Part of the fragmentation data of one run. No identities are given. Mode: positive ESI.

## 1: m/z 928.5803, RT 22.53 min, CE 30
(72.9552,59)|(136.0625,63)|
(145.1085,68)|(147.9566,63)|
(302.7823,100)|(302.7993,75)|
(306.2077,72)|(317.9863,66)|
(363.8895,66)|(397.6633,63)|
(506.2912,79)|(654.1691,77)|
(659.0129,65)|(772.8007,77)

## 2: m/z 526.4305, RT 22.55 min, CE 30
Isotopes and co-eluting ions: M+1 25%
(89.0600,48)|(105.8513,14)|
(126.0470,14)|(133.0857,72)|
(210.7509,100)|(210.7669,43)|
(210.7790,13)|(215.0335,16)|
(247.8221,15)|(269.7866,15)|
(302.7833,21)|(302.8012,19)|
(351.8332,13)|(404.7017,16)|
(482.9407,19)

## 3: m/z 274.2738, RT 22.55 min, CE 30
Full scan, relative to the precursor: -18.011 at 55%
(129.1440,4)|(134.1773,4)|
(159.9197,4)|(167.9413,4)|
(250.3065,4)|(274.2734,100)

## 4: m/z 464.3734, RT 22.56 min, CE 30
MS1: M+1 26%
(74.0969,21)|(153.8164,15)|
(159.8977,18)|(302.7933,100)|
(309.1894,16)

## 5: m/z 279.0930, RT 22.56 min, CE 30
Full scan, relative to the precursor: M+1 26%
(57.0705,5)|(100.0374,4)|
(102.0673,3)|(149.0231,34)|
(159.9112,4)|(219.0567,4)|
(279.0930,100)

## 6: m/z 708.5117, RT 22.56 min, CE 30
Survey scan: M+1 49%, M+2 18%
(192.9186,32)|(215.7893,30)|
(302.7895,57)|(302.8157,26)|
(324.8758,30)|(495.2639,100)|
(540.4222,30)|(548.3209,27)|
(551.3260,76)|(701.4868,35)

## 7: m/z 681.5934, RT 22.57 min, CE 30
(100.1123,29)|(105.0700,5)|
(302.7806,2)|(302.8019,2)|
(364.3565,26)|(381.3831,100)|
(384.3249,3)|(645.6283,26)

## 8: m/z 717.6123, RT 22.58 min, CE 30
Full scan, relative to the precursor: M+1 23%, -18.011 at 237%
(58.9859,33)|(71.0861,45)|
(72.9093,40)|(95.0860,38)|
(135.0917,39)|(195.1272,43)|
(215.8988,34)|(241.2487,37)|
(248.1596,36)|(298.9517,33)|
(302.7959,75)|(372.3258,39)|
(384.3259,100)|(409.4841,29)|
(415.8096,44)|(631.7224,42)|
(689.1334,41)

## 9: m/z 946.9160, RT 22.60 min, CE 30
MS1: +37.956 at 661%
(67.0168,44)|(71.0861,49)|
(97.1014,61)|(129.1457,37)|
(146.1580,41)|(263.8007,37)|
(302.7846,100)|(302.8044,70)|
(353.1689,42)|(386.8407,45)|
(392.7289,44)|(438.8088,47)|
(615.9671,42)|(701.2525,56)|
(761.3337,54)

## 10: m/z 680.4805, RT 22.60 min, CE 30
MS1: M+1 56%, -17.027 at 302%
(90.9687,36)|(142.0538,45)|
(285.3048,52)|(302.7895,87)|
(349.2994,43)|(376.2638,41)|
(495.2665,100)|(551.3291,95)|
(641.3636,43)

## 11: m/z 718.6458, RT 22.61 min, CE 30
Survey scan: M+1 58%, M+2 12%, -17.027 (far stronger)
(95.0438,12)|(302.7794,35)|
(302.8008,53)|(355.3037,14)|
(384.3246,100)|(401.3518,22)|
(497.3875,15)|(710.8318,22)|
(710.9003,25)

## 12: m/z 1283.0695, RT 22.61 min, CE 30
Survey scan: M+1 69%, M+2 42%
(89.0289,29)|(122.8374,28)|
(135.1165,34)|(147.1165,45)|
(161.1323,35)|(197.0804,100)|
(237.9732,28)|(269.2163,35)|
(302.7784,31)|(302.7956,74)|
(369.3506,52)|(384.3255,70)|
(401.3518,34)|(427.9672,33)|
(450.3161,32)|(530.0210,29)|
(530.5565,31)|(575.2892,33)|
(581.6677,30)|(613.6194,36)

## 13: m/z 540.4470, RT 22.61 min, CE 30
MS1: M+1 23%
(62.0889,37)|(89.0602,96)|
(133.0859,40)|(150.0945,36)|
(192.9527,32)|(268.1026,36)|
(302.7881,100)|(308.2411,39)|
(468.9484,46)

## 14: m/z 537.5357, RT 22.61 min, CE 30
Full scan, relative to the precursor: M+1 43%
(93.0368,17)|(236.8934,13)|
(281.2945,22)|(282.2784,100)|
(299.3040,26)|(302.7857,18)|
(395.8851,13)

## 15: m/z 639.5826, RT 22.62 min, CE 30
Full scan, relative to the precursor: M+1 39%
(173.1808,31)|(302.7980,100)|
(358.3094,50)|(364.3264,35)|
(421.4246,34)|(463.5624,30)|
(573.7137,32)|(585.9787,40)

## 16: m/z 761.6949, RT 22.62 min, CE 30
(98.8696,15)|(116.9402,16)|
(136.9160,14)|(161.0322,19)|
(168.0389,16)|(168.0471,13)|
(184.0730,100)|(302.7830,24)|
(384.3252,28)|(404.9626,15)|
(487.4568,19)

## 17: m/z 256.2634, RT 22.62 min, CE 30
(59.0497,12)|(102.9175,8)|
(105.0336,16)|(126.1466,8)|
(144.1379,34)|(163.0752,39)|
(256.2628,100)

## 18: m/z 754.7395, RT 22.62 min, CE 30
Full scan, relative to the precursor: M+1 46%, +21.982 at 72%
(74.0968,85)|(77.0007,23)|
(188.2188,25)|(214.0769,25)|
(302.7899,100)|(313.1552,27)|
(364.3558,46)|(381.3838,63)|
(479.1357,32)|(505.3662,28)|
(528.3603,28)|(542.1208,30)|
(645.6294,40)|(700.8651,49)|
(736.2936,28)

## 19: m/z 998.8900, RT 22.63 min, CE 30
(85.1014,55)|(111.1166,49)|
(135.9636,55)|(147.1169,60)|
(161.1318,65)|(189.1629,52)|
(302.7631,55)|(302.7936,98)|
(308.1530,58)|(313.0908,52)|
(369.3514,100)|(371.7238,58)|
(435.1363,50)|(517.8046,57)|
(916.9482,64)

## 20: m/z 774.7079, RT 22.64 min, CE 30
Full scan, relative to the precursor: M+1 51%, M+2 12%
(62.0888,3)|(66.9288,3)|
(74.0969,100)|(80.0004,3)|
(101.0858,3)|(105.0704,3)|
(109.9582,3)|(150.0244,3)|
(225.2757,3)|(272.7067,3)|
(302.7967,6)|(384.3268,18)|
(401.3518,8)|(405.4823,3)|
(412.3546,3)|(448.6553,3)|
(532.7366,3)

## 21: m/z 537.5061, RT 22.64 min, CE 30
(53.0220,10)|(81.0701,11)|
(93.0369,12)|(96.8791,8)|
(163.1514,9)|(177.0639,11)|
(281.2937,21)|(282.2789,100)|
(299.3052,25)|(302.7918,64)|
(459.4158,9)|(537.5030,11)

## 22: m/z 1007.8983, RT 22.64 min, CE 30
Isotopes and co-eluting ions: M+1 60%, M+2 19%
(104.9222,23)|(104.9262,24)|
(113.9536,22)|(138.8259,26)|
(302.7930,44)|(330.9264,25)|
(428.7615,25)|(466.4694,22)|
(589.8438,23)|(697.3976,27)|
(799.9221,34)|(908.3821,30)|
(1007.8884,100)

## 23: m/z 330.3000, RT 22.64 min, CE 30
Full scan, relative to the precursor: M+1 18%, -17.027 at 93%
(56.9928,62)|(62.0053,77)|
(91.0543,67)|(159.8757,57)|
(203.1790,55)|(277.2155,75)|
(302.7900,100)

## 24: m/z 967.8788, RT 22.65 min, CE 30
(74.9010,9)|(88.9447,8)|
(129.9522,9)|(131.0853,13)|
(291.3086,9)|(302.7794,26)|
(302.8009,40)|(355.2994,16)|
(384.3253,100)|(385.3278,11)|
(386.3406,34)|(401.3528,20)|
(419.8541,10)|(426.3401,9)|
(541.4358,11)|(587.3043,11)|
(703.6666,11)|(706.0064,18)|
(721.0062,9)|(905.4720,11)

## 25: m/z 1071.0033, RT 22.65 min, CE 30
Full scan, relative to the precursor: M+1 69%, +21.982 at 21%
(85.9656,48)|(104.9954,50)|
(278.9348,51)|(279.3429,57)|
(302.7989,100)

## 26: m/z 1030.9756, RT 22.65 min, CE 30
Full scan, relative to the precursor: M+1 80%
(77.9156,27)|(302.7828,69)|
(302.8023,68)|(369.2967,38)|
(384.3247,45)|(385.3301,100)|
(386.3289,34)|(402.3557,34)|
(454.9698,32)|(500.4628,34)|
(512.0579,36)|(550.3581,38)|
(629.4149,33)|(701.3043,35)|
(749.1467,32)|(863.3749,34)

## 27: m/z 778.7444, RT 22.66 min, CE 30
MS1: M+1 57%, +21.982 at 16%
(149.9398,71)|(174.9025,71)|
(302.7881,85)|(316.7259,70)|
(319.1281,75)|(338.7829,78)|
(375.6614,79)|(685.6727,100)

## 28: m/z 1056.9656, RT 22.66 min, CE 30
(74.0969,100)|(80.1033,16)|
(116.0591,18)|(135.1521,15)|
(138.0323,13)|(159.8738,19)|
(286.9467,15)|(302.7821,43)|
(302.8022,31)|(384.3250,46)|
(393.2840,17)|(401.3506,16)|
(703.8618,27)|(825.5648,17)|
(904.1543,17)

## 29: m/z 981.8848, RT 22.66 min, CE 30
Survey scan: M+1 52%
(302.8000,67)|(364.1326,34)|
(384.3243,75)|(451.7519,34)|
(740.9191,34)|(808.6141,36)|
(981.8793,100)

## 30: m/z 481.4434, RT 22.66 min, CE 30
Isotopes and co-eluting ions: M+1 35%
(63.0130,37)|(79.9769,30)|
(81.9320,33)|(103.9254,31)|
(168.1208,35)|(210.9915,100)|
(211.0166,40)|(302.7857,39)

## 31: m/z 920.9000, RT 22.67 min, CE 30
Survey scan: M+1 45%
(71.0860,100)|(85.1016,86)|
(116.8530,54)|(180.7899,58)|
(302.7828,51)|(302.8022,60)|
(337.3895,52)|(376.9620,59)|
(443.3501,52)|(461.3083,47)|
(610.2067,55)

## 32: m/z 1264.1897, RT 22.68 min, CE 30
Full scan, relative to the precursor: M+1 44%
(93.0704,45)|(95.0858,40)|
(109.1016,44)|(121.1012,50)|
(123.1167,31)|(134.1803,27)|
(135.1166,32)|(168.8089,27)|
(302.7608,27)|(302.7915,100)|
(521.6974,27)|(544.1790,27)|
(790.8698,33)|(1081.7169,29)

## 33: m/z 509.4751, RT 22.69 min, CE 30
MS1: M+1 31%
(93.0371,98)|(95.0858,98)|
(105.8584,57)|(106.1431,69)|
(107.0859,63)|(109.1013,80)|
(302.7830,100)

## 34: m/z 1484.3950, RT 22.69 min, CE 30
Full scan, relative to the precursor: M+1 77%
(302.7821,100)|(302.8037,60)|
(369.3509,52)|(370.3524,38)|
(705.3646,53)|(796.3729,28)

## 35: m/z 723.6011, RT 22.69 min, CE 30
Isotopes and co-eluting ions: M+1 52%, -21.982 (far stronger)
(59.9242,4)|(164.8131,3)|
(214.9501,3)|(302.7916,6)|
(310.7361,3)|(426.1664,4)|
(444.1482,3)|(461.2659,4)|
(494.1981,3)|(495.2656,22)|
(515.9853,4)|(534.0244,4)|
(551.3284,10)|(593.4962,5)|
(598.4038,4)|(723.6005,100)

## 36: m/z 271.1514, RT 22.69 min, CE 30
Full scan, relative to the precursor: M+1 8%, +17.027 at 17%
(112.8418,6)|(118.0925,6)|
(172.9216,6)|(211.0939,13)|
(229.1045,15)|(271.1509,100)

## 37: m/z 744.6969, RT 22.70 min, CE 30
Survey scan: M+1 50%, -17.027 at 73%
(57.0705,37)|(58.9874,30)|
(69.0705,56)|(81.0702,57)|
(83.0860,77)|(95.0858,63)|
(98.1049,48)|(99.9025,30)|
(107.9923,32)|(109.1015,40)|
(113.8628,35)|(126.9061,32)|
(131.9929,32)|(178.0899,31)|
(302.7825,100)|(302.8031,67)|
(351.1609,31)|(351.4054,34)|
(375.0855,38)|(384.3252,46)|
(386.3409,36)|(429.2943,41)|
(609.3152,32)|(702.6658,56)

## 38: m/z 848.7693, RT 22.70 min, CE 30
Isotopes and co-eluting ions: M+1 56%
(65.9659,29)|(70.9127,34)|
(76.0244,33)|(89.0600,40)|
(175.8346,30)|(261.2240,38)|
(302.7828,100)|(302.8055,29)|
(302.8126,32)|(308.7216,41)|
(329.0172,30)|(527.1364,32)|
(532.1746,34)

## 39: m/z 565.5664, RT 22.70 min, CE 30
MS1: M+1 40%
(93.0371,17)|(108.8499,16)|
(173.0325,16)|(221.2649,17)|
(282.2789,94)|(299.3058,24)|
(302.7870,67)|(309.3260,18)|
(310.3103,100)|(332.6925,19)|
(366.3255,16)|(380.1617,17)

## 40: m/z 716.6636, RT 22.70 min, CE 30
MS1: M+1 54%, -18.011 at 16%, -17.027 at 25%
(53.9765,42)|(54.9757,41)|
(81.0703,65)|(83.0859,69)|
(89.0601,60)|(95.0862,49)|
(97.1015,51)|(99.0248,39)|
(138.8841,42)|(254.7523,47)|
(302.7898,100)|(384.3239,87)|
(386.3417,56)

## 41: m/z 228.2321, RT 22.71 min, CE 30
(100.0757,4)|(105.0338,6)|
(149.0596,47)|(158.1969,3)|
(214.9143,14)|(228.2318,100)

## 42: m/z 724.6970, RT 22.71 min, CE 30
(117.0918,48)|(119.1119,37)|
(147.1167,46)|(159.8015,44)|
(302.7897,100)|(369.3525,75)|
(496.2702,80)|(695.6028,59)

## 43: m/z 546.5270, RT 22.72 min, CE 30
(97.1015,37)|(107.0492,46)|
(133.0644,52)|(199.7943,36)|
(302.7851,100)|(332.1186,42)

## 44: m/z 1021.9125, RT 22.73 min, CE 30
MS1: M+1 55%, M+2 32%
(83.0859,24)|(86.8922,22)|
(128.9204,20)|(177.8421,27)|
(241.8703,24)|(278.3283,27)|
(278.3452,24)|(297.7307,28)|
(302.7775,45)|(302.7987,62)|
(304.7595,27)|(606.4285,29)|
(704.8985,28)|(755.7114,28)|
(878.6104,25)|(1021.9024,100)

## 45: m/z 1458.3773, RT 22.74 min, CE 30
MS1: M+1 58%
(109.1014,30)|(135.1166,21)|
(147.1165,25)|(160.1397,23)|
(234.1439,21)|(240.8392,21)|
(244.2416,23)|(275.8717,24)|
(302.7852,100)|(302.8114,46)|
(329.3482,24)|(336.3639,24)|
(363.8786,22)|(369.3513,62)|
(373.6907,23)|(509.0032,25)|
(698.9499,26)|(714.9602,24)|
(957.7921,26)

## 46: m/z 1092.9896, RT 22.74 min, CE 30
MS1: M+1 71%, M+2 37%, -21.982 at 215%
(81.0702,30)|(82.1011,26)|
(95.0858,59)|(109.1012,26)|
(110.1199,28)|(121.1012,30)|
(186.9747,26)|(213.2486,100)|
(302.7898,38)|(384.8085,31)|
(466.9687,27)|(476.3365,29)|
(497.9348,28)|(499.9265,29)|
(533.9083,28)|(572.0620,30)|
(699.6732,30)|(929.1680,28)

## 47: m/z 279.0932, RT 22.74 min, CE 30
(62.9801,3)|(120.0517,3)|
(124.9192,3)|(149.0229,36)|
(158.0176,3)|(209.0804,4)|
(213.2231,4)|(213.2413,7)|
(219.0564,9)|(279.0926,100)

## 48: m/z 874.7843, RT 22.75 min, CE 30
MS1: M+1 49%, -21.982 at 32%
(151.9014,42)|(162.8339,41)|
(194.1402,49)|(233.2866,42)|
(286.7952,43)|(302.7817,100)|
(302.8016,72)|(331.0421,52)|
(341.1564,42)|(360.9198,42)|
(542.8309,41)|(795.6483,42)|
(843.6616,43)

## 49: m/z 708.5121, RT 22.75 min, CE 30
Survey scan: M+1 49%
(95.8640,35)|(103.0970,29)|
(131.8578,33)|(159.8649,36)|
(266.7772,31)|(302.7793,66)|
(302.8001,100)|(303.6768,32)|
(352.0210,29)|(495.2651,91)|
(551.3272,63)

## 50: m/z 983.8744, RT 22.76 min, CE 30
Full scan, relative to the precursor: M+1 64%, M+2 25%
(105.0701,4)|(117.0699,4)|
(131.0855,7)|(302.7951,8)|
(355.2992,12)|(367.2989,4)|
(384.3253,100)|(401.3228,2)|
(401.3515,30)|(665.5959,3)|
(703.9556,3)

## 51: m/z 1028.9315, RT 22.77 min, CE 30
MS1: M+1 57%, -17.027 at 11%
(95.0857,9)|(177.1901,8)|
(214.1089,17)|(214.1212,22)|
(252.8051,7)|(302.7857,9)|
(384.3256,100)|(385.3284,9)|
(401.3522,40)|(465.6854,8)|
(560.4727,9)|(648.8482,8)|
(650.3348,8)|(699.0649,11)

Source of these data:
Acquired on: Thermo Q Exactive HF-X Orbitrap
Study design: Hep3B liver cells expressing wild type or I148M mutant PNPLA3 were grown with or without oleic acid to study effects on the cellular lipidome. The design crosses genotype with oleic acid supplementation, with three biological replicates and technical injections each.
Sample: run type: pooled QC; method: data-dependent MS2, positive mode; material: Hep3B Cells; chromatography: Reversed phase; Thermo Accucore C30 (150 x 2.1mm,2.6um)
Data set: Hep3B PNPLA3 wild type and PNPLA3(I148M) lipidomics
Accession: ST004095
